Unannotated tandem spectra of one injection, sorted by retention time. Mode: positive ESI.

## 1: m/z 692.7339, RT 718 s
+++ (> 50 %): 99.0875 117.0952 133.0897 226.9554 380.2440 447.2889 468.3025 475.3076 569.3877 689.4535

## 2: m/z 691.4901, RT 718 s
+++ (> 50 %): 117.0965 133.0897 158.9707 226.9547 417.2662 453.2955 511.3415 613.4118 628.4169 689.4565

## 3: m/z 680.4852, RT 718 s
+++ (> 50 %): 677.4087 677.4613 677.7156 677.9521 678.2127 678.4135 678.4538 678.7086
++ (10–50 %): 151.0913 677.2219

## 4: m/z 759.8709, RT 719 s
+++ (> 50 %): 759.8610
+ (≤ 10 %): 117.0974 157.1290 409.2731 431.2835 438.2912 447.2995 460.3025 467.3132 621.4217

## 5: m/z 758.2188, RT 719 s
+++ (> 50 %): 175.1384 409.2748 431.2887 447.2969 460.3053 467.3126 489.3277 518.3467 547.3635 563.3843

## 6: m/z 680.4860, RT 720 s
+++ (> 50 %): 677.2208 677.4252 677.4616 677.7192 677.9655 678.2102 678.4511
++ (10–50 %): 117.0972 577.3812 676.9747

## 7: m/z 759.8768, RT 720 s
+++ (> 50 %): 117.0976 175.1391 409.2737 431.2860 433.2859 438.2905 467.3155 489.3253 491.3252 576.3920

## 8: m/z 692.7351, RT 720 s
+++ (> 50 %): 99.0849 133.0907 226.9541 417.2651 439.2899 467.8144 468.3065 482.3150 519.3349 583.3904

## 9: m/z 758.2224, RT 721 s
+++ (> 50 %): 117.0962 175.1388 409.2716 431.2834 433.2811 447.2989 467.3136 489.3299 525.3586 756.5013

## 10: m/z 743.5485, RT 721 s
+++ (> 50 %): 467.3139 725.5023 725.8356 740.5062
++ (10–50 %): 117.0957 175.1371 409.2672 496.3302 505.3391 679.4592

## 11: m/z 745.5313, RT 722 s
+++ (> 50 %): 409.2707 438.2894 447.2942 467.3117 679.4639 725.5018 725.8356 726.1674
++ (10–50 %): 389.2555 496.3362

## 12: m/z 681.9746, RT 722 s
+++ (> 50 %): 117.0970 226.9551 359.2252 410.2630 475.3071 519.3433 591.3962 628.4178 666.2101 679.4647

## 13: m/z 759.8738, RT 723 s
+++ (> 50 %): 117.0960 409.2665 438.2881 447.2941 460.2985 467.3081 489.3257 496.3300 525.3517 737.5017

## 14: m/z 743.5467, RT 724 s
+++ (> 50 %): 117.0953 175.1365 380.2470 438.2914 447.2941 467.3089 525.3511 679.4589 737.4999 740.4990

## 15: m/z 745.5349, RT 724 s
+++ (> 50 %): 389.2523 409.2690 438.2889 447.2943 467.3102 496.3305 525.3508 621.4210 679.4600 737.5005

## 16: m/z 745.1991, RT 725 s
+++ (> 50 %): 389.2536 409.2695 438.2894 447.2945 467.3105 496.3320 505.3378 563.3769 621.4158 737.5035

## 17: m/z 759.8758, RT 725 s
+++ (> 50 %): 117.0951 402.2616 409.2673 433.2761 438.2920 447.2917 460.3003 467.3130 489.3242 723.4850

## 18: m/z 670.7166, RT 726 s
+++ (> 50 %): 87.0488 157.1275 475.3106 482.3106 504.3254 519.3331 533.3480 562.3716 563.3825 667.4420

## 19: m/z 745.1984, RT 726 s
+++ (> 50 %): 117.0963 409.2700 438.2920 447.2959 467.3111 496.3337 505.3385 525.3538 679.4622 737.5027

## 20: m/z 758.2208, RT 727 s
+++ (> 50 %): 117.0967 175.1385 431.2829 438.2894 447.2959 460.3038 467.3127 496.3343 665.4473 679.4647

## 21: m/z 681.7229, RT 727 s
+++ (> 50 %): 87.0471 99.0856 117.0972 133.0924 460.3027 467.3130 621.4104 679.4604
++ (10–50 %): 541.3556 563.3672

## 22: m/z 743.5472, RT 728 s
+++ (> 50 %): 175.1372 389.2545 409.2711 438.2901 447.2958 467.3111 496.3304 525.3555 679.4633 737.5060

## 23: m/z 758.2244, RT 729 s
+++ (> 50 %): 117.0961 157.1270 175.1358 409.2689 438.2911 460.3050 467.3107 525.3531 679.4614 737.5029

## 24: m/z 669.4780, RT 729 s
+++ (> 50 %): 665.9551 666.2069 666.4592
++ (10–50 %): 117.0965 175.1363 177.1151 226.9567 666.7084 666.9581 667.4390

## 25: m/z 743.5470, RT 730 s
+++ (> 50 %): 175.1364 389.2520 409.2688 438.2893 467.3098 496.3333 505.3353 621.4195 679.4609 737.5042

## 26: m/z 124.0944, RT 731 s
+++ (> 50 %): 124.0919
++ (10–50 %): 83.0660 107.0774 122.1011
+ (≤ 10 %): 79.0599 82.0723 106.0709 107.0664 120.0854 121.0912

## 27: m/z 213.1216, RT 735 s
+++ (> 50 %): 173.0995
++ (10–50 %): 132.0744 146.0879

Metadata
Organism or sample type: Mus musculus
MS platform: impact
Preparation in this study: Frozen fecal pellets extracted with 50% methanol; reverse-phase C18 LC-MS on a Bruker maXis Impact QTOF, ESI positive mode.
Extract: 50% methanol
Treatment: uninfected control
Material: feces
Latitude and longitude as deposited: 32.84 N, 117.26 W
Infection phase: pre
Time: day 0 post-infection
Health: healthy
Method: LC-MS C18 positive ESI, maXis Impact
